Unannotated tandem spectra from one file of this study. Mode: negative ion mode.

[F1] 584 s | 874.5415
strong (>30%): 329.2490 776.5593
medium (5-30%): 311.9060 364.9966 437.8033 452.9564 464.3124 525.9757 548.4240 668.0327

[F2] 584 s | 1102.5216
strong (>30%): 96.9696 198.9182 216.9287
medium (5-30%): 78.9589 80.8675 150.1146 294.7552 596.7974 683.3945

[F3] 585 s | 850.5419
strong (>30%): 305.2492 752.5663
medium (5-30%): 307.2634 333.2807 464.3137
weak (<5%): 78.9588

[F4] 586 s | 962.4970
strong (>30%): 281.2487 283.2637 744.5573
medium (5-30%): 78.9587 96.9698 198.9182 255.2340 864.5178
weak (<5%): 186.2243 748.0641

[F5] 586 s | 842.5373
strong (>30%): 281.2488 283.2645
medium (5-30%): 78.9588 152.9958 337.3116 744.5576 755.5645
weak (<5%): 309.2804

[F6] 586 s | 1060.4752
strong (>30%): 198.9183 216.9286 281.2491 283.2636 744.5530 864.5192
medium (5-30%): 78.9588 91.0359 96.9695 361.7569

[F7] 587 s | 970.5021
strong (>30%): 96.9697 305.2501 333.2799 752.5649 872.5302
medium (5-30%): 261.8221 436.2861 450.1345 494.0593 499.1788

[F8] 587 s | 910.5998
strong (>30%): 96.9697
medium (5-30%): 78.9589

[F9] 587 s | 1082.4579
strong (>30%): 216.9295 281.2490 283.2636 300.8651 744.5545
medium (5-30%): 78.9587 96.9698 198.9179 864.5230 966.4748

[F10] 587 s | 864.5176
strong (>30%): 281.2490 283.2643
medium (5-30%): 744.5555
weak (<5%): 78.9588 96.9697

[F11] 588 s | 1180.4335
strong (>30%): 216.9284 281.2496 300.8658 318.8763 744.5616 966.4625
medium (5-30%): 198.9181 283.2641 336.8853 1009.6046

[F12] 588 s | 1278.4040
strong (>30%): 281.2478 318.8773 336.8873 744.5577 984.4732
medium (5-30%): 216.9287 300.8637 723.5294 966.4601 1040.7692

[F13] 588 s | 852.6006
strong (>30%): 78.9588 96.9697 334.2836
medium (5-30%): 96.9600 305.2503 306.2528 333.2810 335.2879 754.5712

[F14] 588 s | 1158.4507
strong (>30%): 216.9281 281.2481 744.5520 864.5193
medium (5-30%): 96.9696 198.9180 283.2641 314.9060 419.2834 785.4831

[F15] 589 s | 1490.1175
strong (>30%): 281.2488 283.2641 744.5574

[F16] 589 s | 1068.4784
strong (>30%): 96.9696 198.9184 216.9288 333.2786 752.5629 872.5206
medium (5-30%): 714.1986 755.7125 897.9880 924.2987

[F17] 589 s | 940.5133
strong (>30%): 281.2490 744.5597
medium (5-30%): 96.9696 176.9349 283.2639 582.6717
weak (<5%): 138.0620 152.9961 168.0154 315.3196

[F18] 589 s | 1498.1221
strong (>30%): 281.2489 283.2650 333.2807 744.5591 752.5611
medium (5-30%): 305.2502 436.2839 790.6614 1032.8529 1289.2305

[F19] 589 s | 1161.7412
strong (>30%): 152.9961 1161.7421
medium (5-30%): 251.2821 253.2180 279.2348 281.2482 407.2221 498.9163 565.3120 876.2981

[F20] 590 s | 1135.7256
strong (>30%): 152.9962 1135.7238
medium (5-30%): 78.9588 253.2175 281.2489 389.2122 407.2201 435.2526 669.8958 671.4650

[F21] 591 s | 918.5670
strong (>30%): 303.2335 337.3117 820.5920
medium (5-30%): 259.2410 305.2474 438.2796 827.8031
weak (<5%): 157.9834 497.4399 591.5809

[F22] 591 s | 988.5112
strong (>30%): 96.9696 281.2490 309.2799 770.5766
medium (5-30%): 165.1885 187.8160 216.9296 311.7852 536.7729 890.5311

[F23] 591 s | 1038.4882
strong (>30%): 96.9695 176.9367 194.9464 281.2492 744.5594
medium (5-30%): 166.8832 283.2650 652.2675

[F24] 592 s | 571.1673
strong (>30%): 473.1893
medium (5-30%): 474.1942

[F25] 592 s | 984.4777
strong (>30%): 281.2475 283.2650
medium (5-30%): 78.9589 96.9695 212.8324 235.0954 301.2276 595.2122 744.5550

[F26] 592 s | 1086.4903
strong (>30%): 96.9694 216.9287 281.2493 770.5699 890.5320
medium (5-30%): 78.9588 198.9184 309.2790 672.1777 826.6857

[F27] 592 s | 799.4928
strong (>30%): 78.9588 152.9960 281.2477 283.2643 701.5135
medium (5-30%): 96.9693 273.2642 419.2592 487.7218 782.6889

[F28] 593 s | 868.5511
strong (>30%): 281.2488 309.2804
medium (5-30%): 152.9959 337.3103 365.3433 770.5720
weak (<5%): 78.9587 781.5799

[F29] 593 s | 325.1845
strong (>30%): 325.1845
weak (<5%): 183.0121 286.2010

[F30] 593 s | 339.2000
strong (>30%): 339.2002
weak (<5%): 54.9981 68.8993 91.9229 302.8704

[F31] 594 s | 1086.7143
strong (>30%): 78.9588 96.9695
medium (5-30%): 80.0873 198.9185 216.9279 281.2486 309.2784 333.0414 770.5714 890.5391

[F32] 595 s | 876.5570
strong (>30%): 333.2801 816.6747
medium (5-30%): 78.9587 168.0432 331.2649 462.2983 778.5817 815.6703

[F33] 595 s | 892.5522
strong (>30%): 303.2327 794.5778
medium (5-30%): 65.9389 96.9697 184.8338 294.3553 311.2948 531.4313 548.6540 791.6107

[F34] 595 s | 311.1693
strong (>30%): 311.1690
weak (<5%): 183.0119

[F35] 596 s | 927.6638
strong (>30%): 78.9588 96.9697
medium (5-30%): 168.0434 815.6735
weak (<5%): 69.0231 363.7386 492.2593

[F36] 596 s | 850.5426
strong (>30%): 305.2488 333.2803 752.5621
medium (5-30%): 168.0424 196.8795 269.2866 321.0996 433.3121 648.6126 815.2684

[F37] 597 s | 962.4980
strong (>30%): 281.2485
medium (5-30%): 96.9696 137.8425 283.2643 527.6246 693.5763 706.2850 744.5613 864.5206 905.3073

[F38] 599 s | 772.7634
strong (>30%): 281.2470 282.2520 307.2644 308.2679 309.2713 442.8065
medium (5-30%): 283.2639 424.7975 460.8189 478.8251

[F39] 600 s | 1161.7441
strong (>30%): 152.9961
medium (5-30%): 253.2179 261.9077 279.2335 281.2497 407.2192 609.5200 752.5724 941.9119 1161.7377

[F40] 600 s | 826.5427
strong (>30%): 281.2491
medium (5-30%): 464.3159 728.5641
weak (<5%): 635.2166 762.7949

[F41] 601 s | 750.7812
strong (>30%): 456.8449
medium (5-30%): 58.9175 81.9567 194.9468 213.0707 417.6956 420.8256 457.2377

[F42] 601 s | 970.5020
strong (>30%): 305.2486 752.5629
medium (5-30%): 78.9586 96.9698 198.9181 464.3152 872.5222

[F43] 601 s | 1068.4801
strong (>30%): 216.9282 305.2484 752.5658 872.5223
medium (5-30%): 96.9694 198.9180 464.3147 526.9302 651.9656 989.3737

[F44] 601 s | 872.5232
strong (>30%): 305.2490
medium (5-30%): 464.3139 752.5609
weak (<5%): 96.9694 281.2502

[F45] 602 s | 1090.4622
strong (>30%): 305.2490 752.5616
medium (5-30%): 96.9697 198.9179 216.9285 300.8658 318.8748 464.3159 872.5317 974.4702

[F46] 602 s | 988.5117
strong (>30%): 96.9697 283.2638 307.2646 770.5715
medium (5-30%): 78.9586 198.9190 595.8018 658.8022 890.5242 956.9697

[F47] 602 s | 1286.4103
strong (>30%): 300.8659 305.2494 318.8777 336.8876 752.5635 992.4788
medium (5-30%): 198.9178 216.9283 495.9143 974.4717

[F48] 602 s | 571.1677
strong (>30%): 473.1901
weak (<5%): 491.2000

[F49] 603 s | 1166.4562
strong (>30%): 198.9173 216.9285 305.2501 872.5210
medium (5-30%): 96.9696 278.9705 314.9067 560.7980 752.5627 1029.7351

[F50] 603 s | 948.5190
strong (>30%): 305.2483 752.5663
medium (5-30%): 96.9698 176.9360 270.8915 464.3138 677.6896 739.7930 796.8633 832.6755

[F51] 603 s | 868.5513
strong (>30%): 307.2646
medium (5-30%): 78.9587 96.9696 279.2331 281.2490 283.2648 770.5752
weak (<5%): 152.9960 308.2679 339.3265

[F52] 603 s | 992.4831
strong (>30%): 305.2494 752.5606
medium (5-30%): 78.9587 96.9694 171.2095 174.0659 381.8942 464.3136 796.5574

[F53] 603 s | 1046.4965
strong (>30%): 194.9474 305.2482 752.5634
medium (5-30%): 96.9694 173.0551 390.0439 450.4744 824.0812 956.2999

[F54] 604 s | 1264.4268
strong (>30%): 216.9285 305.2489 314.9050 872.5234
medium (5-30%): 96.9696 263.9418 316.8024 561.7288 752.5583 1210.4968

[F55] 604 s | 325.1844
strong (>30%): 325.1846
weak (<5%): 183.0125 279.9234

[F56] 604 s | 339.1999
strong (>30%): 339.1999
weak (<5%): 52.9236 106.1141 143.1423 164.2058

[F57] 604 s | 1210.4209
strong (>30%): 305.2477
medium (5-30%): 96.9697 118.9087 216.9283 223.2093 536.6028 752.5592 758.1688

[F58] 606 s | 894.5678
strong (>30%): 281.2500 307.2655 309.2795 796.5931
medium (5-30%): 78.9588 96.9699 116.9026 132.8836 279.2341 333.2806

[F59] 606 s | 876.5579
strong (>30%): 305.2490 331.2645 778.5775
medium (5-30%): 65.0757 199.9776 458.1052 483.8129 552.3293 688.8726 864.7336

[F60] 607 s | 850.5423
strong (>30%): 305.2491
medium (5-30%): 464.3134 752.5626

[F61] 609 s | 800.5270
strong (>30%): 255.2335
medium (5-30%): 702.5445
weak (<5%): 464.3160

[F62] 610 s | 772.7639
strong (>30%): 442.8058 460.8176 478.8273
medium (5-30%): 96.9696 194.9459 304.1573 424.7974 633.3627 648.4347 733.8347

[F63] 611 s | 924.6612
strong (>30%): 78.9588 96.9696

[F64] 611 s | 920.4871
strong (>30%): 96.9697 255.2331
medium (5-30%): 71.0405 78.9589 198.9180 236.1464 255.8996 307.2645 628.3407 702.5439

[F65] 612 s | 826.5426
strong (>30%): 281.2489 309.2806 728.5617
medium (5-30%): 78.9587 464.3138

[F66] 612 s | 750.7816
strong (>30%): 420.8268 438.8358 456.8470
medium (5-30%): 72.8903 96.9693 194.9461 216.9298 318.8740 402.8173 698.3790

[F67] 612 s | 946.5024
strong (>30%): 96.9694 281.2488 728.5613
medium (5-30%): 78.9588 198.9183 216.9283 309.2812 848.5226
weak (<5%): 129.9358 663.2950

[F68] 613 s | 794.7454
strong (>30%): 99.9595 213.2044 526.7422 562.7665 569.5537 678.0412

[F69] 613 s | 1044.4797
strong (>30%): 96.9697 198.9181 216.9284 281.2490 728.5610 848.5157
medium (5-30%): 78.9587 175.1969 464.3199 984.7165

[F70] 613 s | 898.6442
strong (>30%): 78.9588 96.9695

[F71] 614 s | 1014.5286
strong (>30%): 283.2633 333.2810 796.5898 916.5516
medium (5-30%): 140.1055 147.9184 198.9181 569.1149 576.2936 676.3379

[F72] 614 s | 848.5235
strong (>30%): 281.2491
medium (5-30%): 456.8448 464.3166 728.5622
weak (<5%): 80.9013 176.0870 241.7977

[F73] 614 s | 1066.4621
strong (>30%): 78.9586 96.9697 198.9182 281.2488 300.8664 728.5610
medium (5-30%): 194.9470 216.9275 318.8758 950.4765

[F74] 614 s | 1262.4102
strong (>30%): 281.2491 300.8666 318.8764 336.8876 728.5612 968.4873
medium (5-30%): 96.9695 216.9283 950.4650 1151.6354

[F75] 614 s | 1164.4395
strong (>30%): 152.9962 216.9282 281.2476 300.8657 318.8767 336.8872 728.5616
medium (5-30%): 198.9187 253.2177 950.4716

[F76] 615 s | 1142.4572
strong (>30%): 198.9189 216.9284 281.2513 314.9068 728.5613 848.5201
medium (5-30%): 96.9698 353.9336 801.2670 991.9396

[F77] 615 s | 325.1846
strong (>30%): 325.1846
weak (<5%): 67.9278 72.9806 183.0127 201.8482 307.9124 316.8082

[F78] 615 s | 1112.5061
strong (>30%): 96.9698 152.9957 216.9294 333.2805 796.5933 916.5510
medium (5-30%): 78.9590 126.8646 283.2647 800.8792

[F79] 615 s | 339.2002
strong (>30%): 339.2002
weak (<5%): 62.9358 67.9862 311.8237

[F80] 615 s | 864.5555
strong (>30%): 319.2654 333.2804
medium (5-30%): 115.9092 165.9904 283.2653 305.2466 550.8062 766.5774

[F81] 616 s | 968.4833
strong (>30%): 96.9696 281.2492
medium (5-30%): 78.9589 198.9193 380.4581 397.1929 444.0219 561.4921 728.5628 923.7379

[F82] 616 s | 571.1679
strong (>30%): 473.1904

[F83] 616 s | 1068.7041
strong (>30%): 78.9588 96.9696
medium (5-30%): 91.3254 549.1427
weak (<5%): 89.4204 103.7526 211.7117

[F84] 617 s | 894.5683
strong (>30%): 283.2648 333.2801
medium (5-30%): 796.5873

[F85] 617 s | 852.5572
strong (>30%): 281.2491 309.2805 754.5822
medium (5-30%): 111.0309 176.1497 307.2648 309.2480 335.2964

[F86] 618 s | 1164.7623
strong (>30%): 152.9959 281.2489 1164.7633
medium (5-30%): 253.2176 254.2212 282.2523 389.2096 435.2518 671.4683 672.4689

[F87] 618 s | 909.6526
strong (>30%): 78.9588 96.9697
medium (5-30%): 797.6602

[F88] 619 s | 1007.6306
strong (>30%): 78.9587 96.9696
medium (5-30%): 797.6554 909.6504
weak (<5%): 176.9360

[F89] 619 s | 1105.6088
strong (>30%): 78.9589 96.9696 797.6587 909.6558
medium (5-30%): 176.9364 194.9465 447.4183 566.2655
weak (<5%): 99.1295 201.2380

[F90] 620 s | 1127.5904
strong (>30%): 78.9588 96.9695 198.9182 216.9288
medium (5-30%): 176.9363
weak (<5%): 106.9210 440.9623 565.3075 636.0020

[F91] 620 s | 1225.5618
strong (>30%): 96.9694 198.9182 216.9286
weak (<5%): 314.9047 536.2443 785.4583

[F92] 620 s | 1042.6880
strong (>30%): 78.9588 96.9696
medium (5-30%): 907.6336 923.3947
weak (<5%): 155.8239 204.8914

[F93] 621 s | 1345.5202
strong (>30%): 300.8670 318.8767 336.8883
medium (5-30%): 163.1120 176.9365 198.9181 216.9288 542.2255 1062.6002 1178.1293

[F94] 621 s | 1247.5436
strong (>30%): 216.9287 300.8662 318.8763 336.8879
medium (5-30%): 96.9697 168.0710 198.9177 575.4409 659.2327

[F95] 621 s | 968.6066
strong (>30%): 152.9958 281.2482 365.3427 501.3366 783.5925
medium (5-30%): 78.9586 96.9694 519.3484 539.7051 870.6288

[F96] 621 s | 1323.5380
strong (>30%): 198.9182 216.9290
medium (5-30%): 96.9698 176.9373 311.9810 314.9059 409.3571 457.9268 995.4487 1028.0465

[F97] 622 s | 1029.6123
strong (>30%): 78.9588 96.9695 198.9184 216.9285
medium (5-30%): 84.0468 217.9901 684.0526 963.4224

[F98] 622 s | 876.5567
strong (>30%): 331.2644 778.5786
medium (5-30%): 287.2752 368.7972 464.3131 500.4695
weak (<5%): 88.0242 96.9693 146.1059 162.0539

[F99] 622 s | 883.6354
strong (>30%): 96.9696
medium (5-30%): 78.9587 771.6379
weak (<5%): 883.6404

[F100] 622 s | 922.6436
strong (>30%): 96.9697
medium (5-30%): 78.9589

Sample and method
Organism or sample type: Homo sapiens
Acquired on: Thermo Q Exactive Orbitrap
Sample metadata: material: LNCaP AI cells; method: negative polarity, reversed-phase C18; extract: butanol-methanol (1:1); strain: LNCaP AI; chromatography: Reversed phase; Acquity CSH C18 (100 x 2.1mm, 1.7um)
Data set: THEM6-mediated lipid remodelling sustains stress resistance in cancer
